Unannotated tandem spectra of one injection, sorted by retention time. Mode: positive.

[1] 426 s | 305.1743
Main peaks (> 10 %): 133.1013 / 143.0861 / 145.1014 / 157.1013 / 159.1174 / 161.0965 / 171.1174 / 185.1326 / 199.1478 / 241.1590 / 245.1541 / 259.1696 / 287.1643 / 305.1730
Other peaks (≤ 10 %): 105.0700 / 107.0855 / 109.0649 / 119.0856 / 173.1330 / 175.1118 / 199.1126 / 201.1277 / 203.1072 / 217.1596 / 227.1432 / 259.1337 / 269.1537 / 287.1288

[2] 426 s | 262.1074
Main peaks (> 10 %): 230.0815 / 262.1083
Other peaks (≤ 10 %): 165.0914 / 202.0867 / 244.1384

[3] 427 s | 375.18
Main peaks (> 10 %): 269.1535 / 283.1690 / 311.1638 / 329.1752 / 339.1594 / 357.1692 / 357.2077 / 375.1791
Other peaks (≤ 10 %): 81.0701 / 95.0857 / 105.0701 / 119.0855 / 121.1013 / 133.1012 / 145.1015 / 157.1014 / 159.1169 / 171.1171 / 173.0962 / 199.1120 / 209.1329 / 211.1490 / 213.1268 / 223.1479 / 293.1540 / 311.2003 / 339.1969 / 343.1516

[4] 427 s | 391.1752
Main peaks (> 10 %): 149.0236 / 327.1960 / 373.1611 / 373.2061 / 391.1737
Other peaks (≤ 10 %): 83.0495 / 95.0858 / 107.0857 / 133.1015 / 143.0858 / 145.1016 / 159.1172 / 167.0342 / 239.1437 / 243.1372 / 253.1594 / 271.1689 / 281.1537 / 285.1494 / 299.1639 / 309.1479 / 309.1844 / 313.1794 / 327.1590 / 345.1705 / 345.2066 / 355.1533 / 355.1914

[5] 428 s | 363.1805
Main peaks (> 10 %): 107.0857 / 133.1015 / 145.1014 / 157.1016 / 159.1172 / 171.1174 / 173.1327 / 185.1322 / 211.1487 / 229.1232 / 239.1444 / 243.1383 / 253.1591 / 255.1753 / 257.1533 / 271.1694 / 281.1538 / 285.1487 / 299.1639 / 303.1586 / 317.1746 / 327.1590 / 345.1704 / 363.1795
Other peaks (≤ 10 %): 119.0856 / 161.0962 / 183.1172 / 215.1071

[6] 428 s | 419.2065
Main peaks (> 10 %): 81.0701 / 105.0703 / 107.0857 / 119.0858 / 121.1015 / 123.0805 / 133.1017 / 145.1016 / 157.1014 / 159.1174 / 175.1120 / 197.1333 / 199.1124 / 223.1488 / 241.1588 / 297.1483 / 309.1846 / 313.1800 / 327.1958 / 337.1798 / 341.1754 / 355.1572 / 355.1909 / 359.1859 / 373.1623 / 373.2029 / 401.1511 / 401.1975

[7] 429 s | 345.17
Main peaks (> 10 %): 281.1538 / 299.1640 / 327.1593 / 345.1687
Other peaks (≤ 10 %): 119.0856 / 121.1017 / 131.0860 / 133.1016 / 157.1018 / 159.1168 / 171.1174 / 197.1328 / 211.1128 / 211.1487 / 213.1279 / 225.1283 / 239.1433 / 253.1228 / 253.1590 / 257.1549 / 267.1386 / 271.1355 / 271.1691 / 281.1877 / 285.1486 / 309.1480 / 327.1214 / 327.1955

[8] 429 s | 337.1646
Main peaks (> 10 %): 107.0858 / 109.0650 / 119.0858 / 121.1011 / 133.1015 / 145.1012 / 159.1175 / 171.1173 / 173.1329 / 175.1116 / 185.1327 / 187.1119 / 203.1070 / 217.1229 / 227.1428 / 231.1392 / 235.1335 / 245.1534 / 255.1383 / 259.1325 / 273.1489 / 273.1849 / 291.1594 / 301.1429 / 301.1799 / 319.1543 / 319.1908 / 337.1642

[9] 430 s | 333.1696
Main peaks (> 10 %): 107.0857 / 119.0853 / 133.1014 / 145.1013 / 157.1018 / 159.1174 / 171.1171 / 173.0968 / 175.1118 / 185.1327 / 197.1333 / 199.1123 / 199.1482 / 203.1069 / 223.1485 / 227.1429 / 241.1591 / 245.1536 / 255.1386 / 259.1693 / 269.1538 / 273.1493 / 287.1641 / 287.1991 / 297.1490 / 315.1588 / 315.1954 / 333.1691

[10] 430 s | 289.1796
Main peaks (> 10 %): 119.0856 / 163.1123 / 171.1173 / 173.0961 / 175.0751 / 185.1328 / 187.1122 / 189.1276 / 201.1277 / 205.1230 / 213.1281 / 219.1389 / 225.1275 / 229.1601 / 231.1384 / 243.1383 / 243.1753 / 253.1598 / 271.1331 / 271.1695 / 289.1801
Other peaks (≤ 10 %): 135.0808 / 145.1017 / 147.0807 / 157.1015 / 159.1172 / 211.1486 / 229.1226

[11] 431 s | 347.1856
Main peaks (> 10 %): 145.1013 / 157.1011 / 159.1170 / 171.1151 / 241.1594 / 255.1389 / 269.1542 / 283.1695 / 287.1643 / 301.1429 / 301.1792 / 311.1638 / 329.1379 / 329.1749 / 347.1849
Other peaks (≤ 10 %): 109.0650 / 135.0808 / 161.0966 / 173.1325 / 187.1121 / 199.1118 / 211.1484 / 213.1279 / 223.1485 / 227.1429 / 255.1747 / 283.1337 / 301.0674

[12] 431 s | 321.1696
Main peaks (> 10 %): 95.0858 / 107.0858 / 119.0859 / 121.1013 / 133.1010 / 145.1015 / 157.1010 / 159.1172 / 163.0757 / 171.1172 / 173.0963 / 173.1325 / 175.1120 / 187.1119 / 187.1479 / 211.1488 / 215.1434 / 229.1223 / 229.1586 / 243.1389 / 257.1543 / 259.1697 / 261.1496 / 275.1645 / 285.1486 / 303.1590 / 303.1947 / 321.1685

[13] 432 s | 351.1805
Main peaks (> 10 %): 81.0701 / 107.0858 / 109.1016 / 119.0856 / 121.1012 / 133.1013 / 135.0805 / 145.1013 / 147.1169 / 157.1016 / 159.1176 / 171.1174 / 173.1330 / 187.1118 / 199.1481 / 227.1428 / 231.1383 / 241.1591 / 245.1539 / 259.1697 / 269.1537 / 273.1484 / 287.1643 / 305.1747 / 315.1586 / 315.1950 / 333.1699 / 351.1791

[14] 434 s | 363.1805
Main peaks (> 10 %): 93.0701 / 107.0857 / 133.1015 / 135.0806 / 145.1015 / 171.1174 / 185.1326 / 197.1327 / 211.1483 / 253.1590 / 257.1539 / 271.1690 / 281.1542 / 285.1488 / 299.1640 / 317.1743 / 327.1592 / 345.1702 / 345.2080 / 363.1790
Other peaks (≤ 10 %): 95.0858 / 119.0856 / 123.0803 / 213.1277 / 215.1065 / 239.1432 / 283.1687 / 303.1585

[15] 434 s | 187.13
Main peaks (> 10 %): 83.0858 / 88.0218 / 187.1268
Other peaks (≤ 10 %): 105.0481 / 105.9348 / 123.9456 / 128.9511 / 131.0857 / 135.9452 / 142.0687 / 145.1011 / 146.9614 / 159.1172 / 163.9406 / 181.9514

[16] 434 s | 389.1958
Main peaks (> 10 %): 93.0699 / 107.0858 / 200.0706 / 297.1849 / 325.1799 / 343.1915 / 353.1754 / 371.1452 / 371.1862 / 389.1956
Other peaks (≤ 10 %): 81.0702 / 109.0651 / 119.0861 / 133.1007 / 145.1015 / 171.1174 / 173.1323 / 183.1170 / 211.1493 / 223.1129 / 269.1551 / 283.1679 / 307.1692 / 327.1941 / 329.1755 / 343.1526 / 353.2118 / 371.2206

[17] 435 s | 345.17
Main peaks (> 10 %): 299.1635 / 327.1589 / 345.1684
Other peaks (≤ 10 %): 107.0858 / 119.0857 / 157.1012 / 161.0968 / 169.1017 / 171.1169 / 183.1167 / 185.1326 / 197.1328 / 199.1117 / 211.1118 / 211.1483 / 213.1279 / 229.1232 / 239.1431 / 253.1590 / 257.1547 / 271.1692 / 281.1533 / 281.1896 / 285.1491 / 299.1974 / 309.1488 / 327.1211 / 327.1977

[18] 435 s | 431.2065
Main peaks (> 10 %): 107.0856 / 339.1954 / 367.1907 / 369.2054 / 395.1846 / 413.1948 / 431.2110
Other peaks (≤ 10 %): 83.0494 / 93.0701 / 109.0649 / 109.1013 / 121.1014 / 135.0810 / 145.1015 / 147.0805 / 149.0960 / 151.0755 / 159.1170 / 169.1015 / 187.1120 / 197.1328 / 215.1067 / 241.1234 / 253.1229 / 293.1537 / 321.1844 / 385.1610 / 385.2033

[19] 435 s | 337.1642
Main peaks (> 10 %): 95.0856 / 107.0857 / 119.0856 / 133.1015 / 145.1016 / 151.0755 / 157.1013 / 159.1169 / 171.1170 / 173.1331 / 175.1120 / 185.1327 / 187.1485 / 189.1277 / 217.1225 / 227.1436 / 231.1380 / 245.1546 / 255.1378 / 259.1330 / 273.1485 / 273.1844 / 291.1600 / 301.1428 / 301.1790 / 319.1539 / 319.1901 / 337.1639

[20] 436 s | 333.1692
Main peaks (> 10 %): 107.0858 / 119.0857 / 133.1015 / 157.1016 / 159.1169 / 161.0964 / 171.1172 / 183.1175 / 185.1328 / 199.1485 / 209.1332 / 213.1278 / 213.1637 / 227.1424 / 241.1588 / 245.1537 / 259.1691 / 269.1537 / 269.1905 / 273.1486 / 287.1644 / 287.2006 / 297.1482 / 297.1847 / 315.1587 / 315.1954 / 333.1689
Other peaks (≤ 10 %): 145.1016

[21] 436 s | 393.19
Main peaks (> 10 %): 95.0857 / 107.0858 / 109.0651 / 119.0856 / 121.1013 / 133.1015 / 145.1015 / 157.1016 / 159.0809 / 159.1171 / 171.1169 / 185.1329 / 211.1485 / 213.1286 / 229.1588 / 271.1698 / 283.1692 / 301.1796 / 311.1632 / 311.2001 / 329.1744 / 333.1709 / 347.1873 / 357.1698 / 357.2090 / 375.1794 / 375.2187 / 393.1875

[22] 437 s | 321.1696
Main peaks (> 10 %): 107.0857 / 109.0651 / 119.0855 / 133.1015 / 145.1013 / 149.0967 / 159.0810 / 159.1171 / 171.1171 / 173.0960 / 175.1120 / 187.1482 / 191.1064 / 197.1329 / 201.1277 / 215.1434 / 229.1223 / 229.1584 / 239.1428 / 243.1398 / 257.1539 / 261.1488 / 275.1643 / 285.1487 / 285.1844 / 303.1586 / 303.1952 / 321.1692

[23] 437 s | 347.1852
Main peaks (> 10 %): 107.0856 / 159.1177 / 171.1170 / 269.1537 / 283.1694 / 301.1431 / 301.1797 / 311.1639 / 329.1381 / 329.1749 / 347.1852
Other peaks (≤ 10 %): 121.1015 / 133.1015 / 157.1013 / 173.1327 / 183.1176 / 185.1332 / 197.1329 / 199.1118 / 199.1483 / 209.1331 / 223.1487 / 241.1595 / 255.1377 / 273.1848 / 283.1337 / 283.2050 / 301.2161

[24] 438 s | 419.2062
Main peaks (> 10 %): 81.0702 / 93.0702 / 107.0857 / 119.0861 / 121.1011 / 133.1014 / 135.0806 / 157.1016 / 163.1126 / 169.1018 / 171.1170 / 173.0961 / 191.1069 / 211.1490 / 295.1682 / 299.1640 / 309.1841 / 313.1796 / 327.1953 / 337.1799 / 355.1903 / 355.2269 / 357.2064 / 359.1875 / 365.1740 / 373.2024 / 383.1849 / 401.1975

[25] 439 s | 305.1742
Main peaks (> 10 %): 107.0860 / 109.0653 / 119.0858 / 133.1011 / 135.0805 / 145.1012 / 157.1016 / 159.1171 / 161.0963 / 171.1175 / 173.0969 / 185.1325 / 199.1121 / 199.1482 / 201.1286 / 203.1069 / 213.1643 / 227.1429 / 231.1385 / 241.1589 / 245.1540 / 259.1337 / 259.1703 / 263.1640 / 269.1542 / 287.1284 / 287.1643 / 305.1747

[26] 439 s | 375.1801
Main peaks (> 10 %): 311.1642 / 329.1753 / 357.1703 / 375.1793
Other peaks (≤ 10 %): 95.0858 / 107.0857 / 109.0650 / 119.0857 / 133.1015 / 145.1015 / 159.1175 / 161.0966 / 171.1172 / 183.1172 / 185.1325 / 241.1604 / 265.1596 / 269.1536 / 283.1686 / 293.1535 / 297.1516 / 311.2003 / 313.1787 / 329.2114 / 339.1601 / 339.1960 / 357.1320 / 357.2071

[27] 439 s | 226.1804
Main peaks (> 10 %): 81.0701 / 83.0858 / 93.0701 / 95.0857 / 97.1015 / 107.0858 / 121.1015 / 163.1487 / 180.1750 / 181.1594 / 226.1807
Other peaks (≤ 10 %): 79.0544 / 84.9599 / 97.0647 / 100.0758 / 109.1015 / 110.0966 / 111.0805 / 114.0916 / 124.1122 / 128.1075 / 131.0857 / 135.1169 / 138.1280 / 162.0079 / 173.1330 / 198.1856 / 208.1702

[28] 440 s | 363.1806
Main peaks (> 10 %): 107.0859 / 119.0859 / 123.0807 / 133.1015 / 135.0806 / 145.1016 / 159.1170 / 171.1168 / 173.0966 / 185.1330 / 187.1120 / 201.1278 / 211.1490 / 215.1071 / 239.1435 / 253.1588 / 257.1537 / 271.1691 / 281.1538 / 285.1487 / 299.1643 / 303.1585 / 317.1390 / 317.1752 / 327.1593 / 345.1701 / 345.2075 / 363.1793

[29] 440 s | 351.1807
Main peaks (> 10 %): 95.0858 / 107.0857 / 119.0857 / 121.1013 / 133.1015 / 145.1014 / 157.1017 / 159.1173 / 161.0964 / 171.1170 / 173.1327 / 185.1328 / 187.1123 / 199.1483 / 227.1436 / 231.1385 / 241.1597 / 245.1548 / 259.1697 / 269.1542 / 273.1485 / 287.1645 / 305.1748 / 315.1588 / 315.1953 / 333.1696 / 333.2067 / 351.1833

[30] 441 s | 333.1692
Main peaks (> 10 %): 95.0857 / 107.0857 / 109.1015 / 119.0856 / 145.1013 / 157.1013 / 171.1174 / 175.1122 / 183.1178 / 185.1324 / 187.1119 / 197.1328 / 199.1115 / 199.1483 / 227.1443 / 241.1589 / 243.1381 / 245.1541 / 259.1689 / 269.1537 / 273.1479 / 287.1641 / 287.2000 / 297.1485 / 297.1863 / 315.1589 / 315.1958 / 333.1689

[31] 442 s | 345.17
Main peaks (> 10 %): 281.1536 / 299.1642 / 317.1744 / 327.1593 / 345.1685
Other peaks (≤ 10 %): 95.0857 / 107.0856 / 121.1013 / 145.1013 / 157.1016 / 159.1173 / 171.1172 / 183.1171 / 187.1112 / 197.1325 / 199.1123 / 211.1481 / 215.1072 / 239.1427 / 253.1591 / 255.1745 / 257.1542 / 271.1692 / 281.1877 / 285.1485 / 309.1493 / 327.1216 / 327.1960

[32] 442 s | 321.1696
Main peaks (> 10 %): 95.0858 / 105.0700 / 107.0859 / 109.0648 / 121.1015 / 133.1017 / 145.1015 / 157.1013 / 159.1170 / 171.1171 / 173.0964 / 173.1324 / 175.1122 / 183.1171 / 187.1122 / 211.1486 / 215.1439 / 229.1227 / 229.1588 / 239.1437 / 243.1385 / 257.1539 / 261.1487 / 275.1642 / 285.1488 / 303.1590 / 303.1960 / 321.1691

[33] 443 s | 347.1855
Main peaks (> 10 %): 107.0857 / 119.0858 / 159.1175 / 171.1171 / 197.1329 / 213.1279 / 241.1589 / 255.1378 / 255.1752 / 283.1327 / 283.1688 / 287.1640 / 301.1430 / 301.1797 / 311.1635 / 329.1382 / 329.1748 / 347.1848
Other peaks (≤ 10 %): 133.1012 / 145.1012 / 157.1017 / 183.1174 / 185.1325 / 209.1329 / 227.1071 / 227.1438 / 241.1226 / 269.1538

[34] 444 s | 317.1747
Main peaks (> 10 %): 119.0853 / 121.1013 / 133.1016 / 145.1016 / 157.1017 / 159.1170 / 161.0964 / 171.1171 / 183.1171 / 185.1331 / 187.1120 / 197.1332 / 211.1484 / 215.1072 / 253.1591 / 257.1536 / 271.1335 / 271.1696 / 281.1540 / 299.1276 / 299.1640 / 299.2000 / 317.1743
Other peaks (≤ 10 %): 107.0856 / 173.1334 / 199.1118 / 213.1270 / 225.1638

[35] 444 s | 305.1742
Main peaks (> 10 %): 83.0494 / 107.0859 / 109.0648 / 119.0857 / 121.1014 / 133.1013 / 157.1013 / 159.1171 / 161.0966 / 171.1170 / 173.0965 / 173.1333 / 185.1330 / 187.1120 / 199.1121 / 199.1475 / 203.1069 / 227.1427 / 241.1589 / 245.1532 / 259.1342 / 259.1696 / 269.1542 / 287.1289 / 287.1643 / 305.1745
Other peaks (≤ 10 %): 201.1275 / 217.1229

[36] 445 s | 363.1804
Main peaks (> 10 %): 107.0855 / 119.0856 / 121.1014 / 133.1016 / 145.1013 / 157.1013 / 159.1173 / 171.1173 / 175.1122 / 197.1329 / 211.1482 / 215.1071 / 229.1229 / 239.1431 / 243.1384 / 253.1584 / 257.1537 / 271.1691 / 281.1537 / 285.1487 / 299.1640 / 299.2001 / 303.1590 / 317.1754 / 327.1586 / 345.1704 / 345.2071 / 363.1797

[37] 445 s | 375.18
Main peaks (> 10 %): 311.1638 / 329.1754 / 357.1696 / 357.2071 / 375.1788
Other peaks (≤ 10 %): 81.0703 / 95.0492 / 107.0859 / 119.0857 / 121.1012 / 133.1019 / 135.0809 / 147.1170 / 149.0963 / 171.1168 / 173.0965 / 183.1173 / 211.1485 / 241.1228 / 241.1590 / 269.1541 / 283.1700 / 297.1848 / 311.2006 / 313.1783 / 329.2126 / 339.1593 / 339.1970

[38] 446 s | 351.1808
Main peaks (> 10 %): 83.0492 / 95.0856 / 107.0858 / 119.0858 / 121.0653 / 121.1015 / 137.0963 / 145.1018 / 157.1013 / 159.1172 / 171.1168 / 173.1329 / 175.1124 / 177.0913 / 185.1328 / 199.1486 / 227.1443 / 241.1594 / 245.1538 / 259.1696 / 269.1536 / 287.1644 / 297.1474 / 305.1749 / 315.1586 / 333.1698 / 333.2055 / 351.1791

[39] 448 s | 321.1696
Main peaks (> 10 %): 95.0858 / 109.1011 / 119.0857 / 121.1014 / 133.1014 / 145.1018 / 157.1015 / 159.1172 / 171.1172 / 173.1328 / 187.1118 / 187.1486 / 197.1327 / 201.1281 / 211.1481 / 215.1433 / 217.1230 / 229.1591 / 233.1537 / 239.1430 / 243.1381 / 257.1535 / 261.1488 / 275.1643 / 285.1487 / 303.1588 / 303.1933 / 321.1694

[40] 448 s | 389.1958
Main peaks (> 10 %): 119.0858 / 297.1846 / 325.1797 / 343.1909 / 353.1757 / 371.1866 / 389.1947
Other peaks (≤ 10 %): 83.0494 / 107.0856 / 145.1013 / 157.1015 / 159.1176 / 163.0747 / 183.1169 / 195.1173 / 197.1330 / 209.1331 / 269.1529 / 283.1689 / 297.1492 / 301.1776 / 307.1689 / 325.1458 / 325.2134 / 327.1954 / 343.1547 / 353.2134 / 371.1477

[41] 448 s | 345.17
Main peaks (> 10 %): 281.1537 / 299.1642 / 327.1590 / 345.1684
Other peaks (≤ 10 %): 105.0700 / 107.0857 / 119.0858 / 133.1015 / 145.1017 / 157.1019 / 171.1171 / 173.0964 / 187.1125 / 195.1176 / 197.1324 / 199.1118 / 209.1328 / 211.1124 / 225.1279 / 239.1430 / 253.1584 / 271.1692 / 299.1315 / 299.2002 / 301.1780 / 309.1486 / 327.1220 / 327.1979

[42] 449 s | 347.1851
Main peaks (> 10 %): 107.0856 / 171.1172 / 255.1745 / 283.1693 / 301.1796 / 311.1644 / 329.1742 / 347.1846
Other peaks (≤ 10 %): 109.1013 / 119.0858 / 121.1013 / 133.1015 / 145.1014 / 157.1017 / 159.0809 / 159.1173 / 185.1326 / 187.1118 / 199.1121 / 213.1273 / 227.1435 / 241.1230 / 241.1588 / 269.1534 / 283.1331 / 287.1640 / 301.1426 / 329.1377

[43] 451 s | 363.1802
Main peaks (> 10 %): 107.0857 / 119.0856 / 121.1013 / 133.1011 / 145.1017 / 157.1016 / 159.1170 / 171.1170 / 183.1168 / 185.1330 / 201.1271 / 211.1482 / 215.1071 / 229.1228 / 239.1430 / 253.1584 / 257.1535 / 271.1683 / 281.1536 / 285.1484 / 299.1636 / 299.1995 / 303.1581 / 317.1748 / 327.1588 / 345.1698 / 345.2068 / 363.1792

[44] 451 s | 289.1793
Main peaks (> 10 %): 107.0856 / 119.0856 / 133.1018 / 145.1015 / 157.1014 / 159.1171 / 171.1169 / 173.0962 / 173.1328 / 183.1171 / 185.1323 / 187.1118 / 187.1484 / 201.1282 / 201.1645 / 211.1488 / 215.1435 / 225.1277 / 229.1227 / 229.1582 / 231.1386 / 243.1376 / 243.1743 / 261.1471 / 271.1347 / 271.1696 / 289.1797
Other peaks (≤ 10 %): 95.0857

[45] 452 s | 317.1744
Main peaks (> 10 %): 81.0700 / 107.0857 / 109.1013 / 131.0857 / 137.0962 / 145.1014 / 157.1015 / 159.1174 / 171.1168 / 183.1171 / 185.1322 / 199.1109 / 225.1646 / 229.1220 / 239.1425 / 253.1221 / 253.1594 / 257.1540 / 271.1331 / 271.1692 / 281.1535 / 299.1273 / 299.1641 / 299.2007 / 317.1744
Other peaks (≤ 10 %): 105.0701 / 197.1331 / 211.1492

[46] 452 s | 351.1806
Main peaks (> 10 %): 95.0855 / 107.0856 / 109.1012 / 119.0853 / 121.1012 / 133.1013 / 135.1168 / 145.1012 / 157.1016 / 159.1172 / 161.0962 / 171.1168 / 175.1121 / 185.1329 / 189.0909 / 241.1592 / 245.1531 / 259.1691 / 269.1534 / 273.1484 / 287.1639 / 287.1996 / 305.1743 / 315.1583 / 315.1955 / 333.1697 / 333.2063 / 351.1833

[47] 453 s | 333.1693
Main peaks (> 10 %): 95.0855 / 105.0699 / 107.0857 / 119.0856 / 121.1016 / 133.1016 / 135.0805 / 145.1015 / 157.1013 / 159.1169 / 171.1174 / 173.0963 / 185.1328 / 187.1113 / 199.1481 / 223.1488 / 227.1425 / 241.1591 / 259.1682 / 269.1534 / 271.1690 / 273.1481 / 287.1642 / 287.1996 / 297.1483 / 315.1585 / 315.1953 / 333.1686

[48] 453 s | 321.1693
Main peaks (> 10 %): 109.0648 / 119.0855 / 121.1012 / 123.0806 / 133.1012 / 157.1012 / 159.1169 / 161.0966 / 171.1169 / 173.0963 / 173.1326 / 179.1070 / 187.1485 / 197.1327 / 201.1281 / 215.1431 / 217.1224 / 229.1579 / 239.1436 / 243.1375 / 257.1535 / 261.1487 / 275.1641 / 285.1487 / 285.1844 / 303.1589 / 303.1947 / 321.1693

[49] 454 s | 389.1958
Main peaks (> 10 %): 297.1849 / 307.1704 / 325.1795 / 343.1910 / 353.1747 / 371.1852 / 389.1948
Other peaks (≤ 10 %): 93.0700 / 107.0856 / 109.0647 / 119.0857 / 121.1014 / 133.1014 / 145.1011 / 157.1014 / 161.0960 / 171.1171 / 195.1174 / 197.1319 / 209.1325 / 237.1286 / 269.1534 / 297.1499 / 311.1636 / 325.2130 / 329.1741 / 335.1661 / 371.1456

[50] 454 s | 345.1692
Main peaks (> 10 %): 281.1535 / 299.1636 / 327.1591 / 345.1684
Other peaks (≤ 10 %): 105.0702 / 107.0857 / 133.1016 / 145.1016 / 157.1013 / 161.0963 / 169.1011 / 171.1167 / 187.1118 / 197.1322 / 199.1117 / 211.1124 / 221.1335 / 237.1640 / 239.1438 / 253.1583 / 271.1687 / 281.1852 / 283.1689 / 285.1493 / 299.2004 / 309.1497 / 309.1855 / 327.1944

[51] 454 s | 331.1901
Main peaks (> 10 %): 157.1012 / 171.1174 / 187.1115 / 211.1123 / 267.1741 / 285.1487 / 285.1844 / 295.1686 / 313.1436 / 313.1796 / 331.1898
Other peaks (≤ 10 %): 93.0699 / 107.0857 / 119.0856 / 133.1016 / 169.1013 / 173.0964 / 175.1118 / 183.1168 / 197.1322 / 211.1489 / 215.1083 / 225.1643 / 229.1231 / 239.1799 / 243.1387 / 267.1389 / 271.1697

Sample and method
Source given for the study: environmental samples
Acquired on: Q Exactive
Preparation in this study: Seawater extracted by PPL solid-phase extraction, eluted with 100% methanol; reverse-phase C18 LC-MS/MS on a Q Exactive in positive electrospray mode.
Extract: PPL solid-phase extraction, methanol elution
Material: seawater dissolved organic matter
Method: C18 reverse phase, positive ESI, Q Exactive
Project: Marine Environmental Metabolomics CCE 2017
